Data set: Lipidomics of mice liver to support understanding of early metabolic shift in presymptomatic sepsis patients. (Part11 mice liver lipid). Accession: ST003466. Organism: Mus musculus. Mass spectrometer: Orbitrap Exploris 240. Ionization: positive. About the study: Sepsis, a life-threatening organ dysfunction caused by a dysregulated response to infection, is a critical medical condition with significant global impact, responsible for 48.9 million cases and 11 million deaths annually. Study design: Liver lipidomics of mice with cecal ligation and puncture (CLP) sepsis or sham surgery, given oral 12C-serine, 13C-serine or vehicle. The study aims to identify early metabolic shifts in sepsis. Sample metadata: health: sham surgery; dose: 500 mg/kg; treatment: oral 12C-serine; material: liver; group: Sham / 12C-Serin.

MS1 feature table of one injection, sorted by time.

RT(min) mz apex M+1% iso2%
9.49 828.555 4.2e5 - -
9.49 724.587 2.9e5 - -
9.49 817.069 2.9e5 - -
9.49 359.028 2.4e5 - -
9.49 859.306 2.3e5 - -
9.50 802.162 5.5e5 - -
9.50 803.162 4.8e5 - -
9.50 819.638 4.6e5 - -
9.50 985.235 2.4e5 - -
9.50 438.379 2.4e5 - -
9.51 926.251 2.5e6 83 73
9.51 891.210 7.8e5 - -
9.51 783.639 4.9e5 - -
9.51 861.328 4.6e5 - -
9.51 809.041 3.7e5 - -
9.51 969.298 3.5e5 89 73
9.51 834.679 3.4e5 - -
9.51 968.295 3.4e5 - -
9.51 236.168 2.1e5 - -
9.53 893.213 4.8e5 - -
9.53 985.310 3.7e5 - -
9.53 512.417 2.6e5 - -
9.54 930.247 6.2e5 40 -
9.54 371.102 2.8e5 - -
9.54 274.274 2.5e5 - -
9.54 288.922 2.4e5 - -
9.54 933.203 2.4e5 - -
9.55 898.182 1.8e6 40 19
9.55 848.310 1.4e6 - -
9.55 923.219 1.2e6 76 41
9.55 863.635 2.2e5 - -
9.55 484.385 1.9e5 - -
9.56 922.217 1.3e6 - -
9.56 954.282 1.0e6 87 79
9.56 982.310 7.5e5 - -
9.56 1044.200 5.2e5 - -
9.56 936.233 4.8e5 76 67
9.56 915.118 4.7e5 80 54
9.56 1000.269 4.3e5 - -
9.56 931.202 2.6e5 - -
9.56 1004.262 2.2e5 - -
9.56 948.179 2.0e5 81 -
9.57 983.311 7.7e5 82 -
9.57 1046.204 4.4e5 - -
9.57 950.246 3.0e5 81 71
9.58 1001.271 5.5e5 87 -
9.58 1321.083 2.9e5 - -
9.58 596.574 2.2e5 - -
9.59 282.905 2.4e5 - -
9.59 1028.172 2.4e5 86 -
9.60 805.066 4.1e5 - -
9.61 576.475 1.7e6 40 -
9.61 808.080 5.8e5 - -
9.61 1045.204 5.7e5 - -
9.61 214.918 2.2e5 - -
9.61 598.596 2.0e5 - -
9.62 1098.011 7.8e5 76 -
9.62 892.542 4.0e5 - -
9.62 1320.080 3.6e5 - -
9.62 869.653 2.7e5 - -
9.63 611.608 1.9e6 47 -
9.63 966.560 1.0e6 - -
9.63 890.538 6.5e5 - -
9.63 968.561 4.0e5 - -
9.63 238.099 2.8e5 - -
9.64 807.573 7.7e5 - -
9.64 1236.369 7.2e5 - -
9.64 797.084 5.2e5 - -
9.64 1236.879 5.0e5 - -
9.64 562.507 4.3e5 - -
9.66 822.594 1.7e6 - -
9.66 831.076 6.5e5 - -
9.66 825.556 4.0e5 - -
9.67 900.571 1.8e6 56 -
9.67 1370.094 1.8e6 74 43
9.67 1269.371 1.0e6 - -
9.67 769.555 7.5e5 - -
9.69 1104.171 9.7e5 - -
9.69 810.099 5.6e5 - -
9.70 203.086 1.7e6 - -
9.70 768.554 1.6e6 - -
9.70 202.653 1.6e6 23 -
9.70 815.534 1.5e6 - -
9.70 1226.384 1.4e6 165 -
9.70 1276.854 1.1e6 - -
9.70 1261.877 1.0e6 - -
9.70 1225.849 1.0e6 - -
9.70 1275.867 8.7e5 - -
9.70 202.647 8.3e5 - -
9.70 834.085 7.1e5 - -
9.70 833.638 6.3e5 - -
9.70 227.450 5.8e5 - -
9.70 632.524 5.7e5 - -
9.70 202.898 5.1e5 - -
9.71 821.049 9.9e5 65 -
9.71 863.566 8.8e5 - -
9.71 202.904 8.4e5 - -
9.71 1234.374 7.3e5 195 -
9.71 202.775 5.6e5 - -
9.71 824.611 4.9e5 - -
9.72 829.577 2.4e6 104 -
9.72 789.610 2.3e6 30 -
9.72 424.778 1.8e6 45 -
9.72 883.687 1.0e6 83 -
9.72 866.643 4.8e5 - -
9.73 833.087 2.0e6 - -
9.73 924.269 1.3e6 89 -
9.73 1237.374 1.3e6 95 -
9.73 1105.168 1.2e6 97 -
9.73 1277.351 8.4e5 - -
9.73 830.502 8.2e5 - -
9.73 770.605 7.3e5 - -
9.73 1268.868 6.9e5 - -
9.73 927.270 6.7e5 - -
9.73 869.653 6.0e5 - -
9.74 864.071 1.0e6 - -
9.74 1276.365 8.3e5 - -
9.74 794.600 4.2e5 - -
9.74 304.300 3.1e5 - -
9.75 894.555 2.3e6 70 -
9.75 1260.374 1.2e6 126 -
9.75 820.550 8.5e5 - -
9.75 865.638 7.4e5 - -
9.78 930.547 5.0e5 - -
9.78 868.653 4.8e5 - -
9.78 807.572 3.7e5 - -
9.79 994.559 7.8e5 - -
9.79 918.559 3.2e5 - -
9.80 818.568 2.5e6 53 25
9.80 962.538 7.8e5 47 -
9.80 1248.880 6.1e5 76 -
9.80 786.696 5.2e5 - -
9.80 732.550 2.7e5 - -
9.80 440.358 2.2e5 - -
9.81 809.585 1.9e6 - -
9.81 890.280 1.2e6 63 57
9.81 824.555 9.7e5 47 -
9.81 877.157 7.5e5 70 -
9.81 920.199 6.7e5 76 -
9.81 927.213 5.7e5 - -
9.81 876.571 4.3e5 - -
9.81 871.558 3.4e5 - -
9.81 881.157 2.8e5 - -
9.81 572.437 2.6e5 - -
9.81 614.484 2.2e5 - -
9.82 858.598 1.8e6 58 -
9.82 967.566 6.3e5 37 -
9.82 1030.528 3.8e5 - -
9.82 919.116 3.6e5 - -
9.82 838.571 2.0e5 - -
9.83 874.570 6.4e5 - -
9.83 821.276 2.4e5 - -
9.83 236.168 2.1e5 - -
9.84 950.248 1.5e6 95 85
9.84 899.139 6.1e5 - -
9.84 920.565 2.4e5 - -
9.84 928.213 2.4e5 - -
9.85 936.232 1.9e6 85 74
9.85 915.117 1.1e6 87 86
9.85 900.136 6.9e5 81 54
9.85 371.241 4.0e5 31 -
9.85 583.514 2.9e5 - -
9.86 484.385 2.0e5 - -
9.89 587.465 9.3e5 37 -
9.89 815.215 5.0e5 - -
9.89 1073.233 3.3e5 - -
9.89 1102.263 2.8e5 92 -
9.89 610.540 2.6e5 - -
9.90 1045.204 9.3e5 90 64
9.90 603.439 7.6e5 43 -
9.90 1100.268 2.5e5 - -
9.91 582.509 6.6e5 - -
9.91 816.214 4.4e5 74 34
9.91 850.249 3.7e5 - -
9.91 851.253 3.6e5 - -
9.92 1072.233 3.3e5 - -
9.93 1074.234 3.2e5 62 47
9.93 282.905 3.0e5 - -
9.93 288.922 2.6e5 - -
9.93 1101.265 2.4e5 - -
9.94 214.918 2.8e5 - -
9.95 350.892 2.3e5 - -
10.00 228.105 2.1e5 - -
10.01 862.633 3.6e5 68 55
10.02 709.513 5.5e5 - -
10.02 1002.247 5.3e5 - -
10.02 762.236 3.8e5 - -
10.02 701.409 2.2e5 - -
10.03 738.550 3.5e5 - -
10.03 720.544 2.9e5 - -
10.04 848.616 9.0e5 54 -
10.04 945.575 5.1e5 - -
10.04 222.112 2.6e5 - -
10.05 760.236 7.8e5 76 -
10.05 1003.250 5.8e5 98 -
10.05 856.080 5.6e5 - -
10.05 867.540 5.5e5 - -
10.05 438.379 2.6e5 - -
10.06 784.585 1.6e6 43 -
10.07 876.570 2.5e6 - -
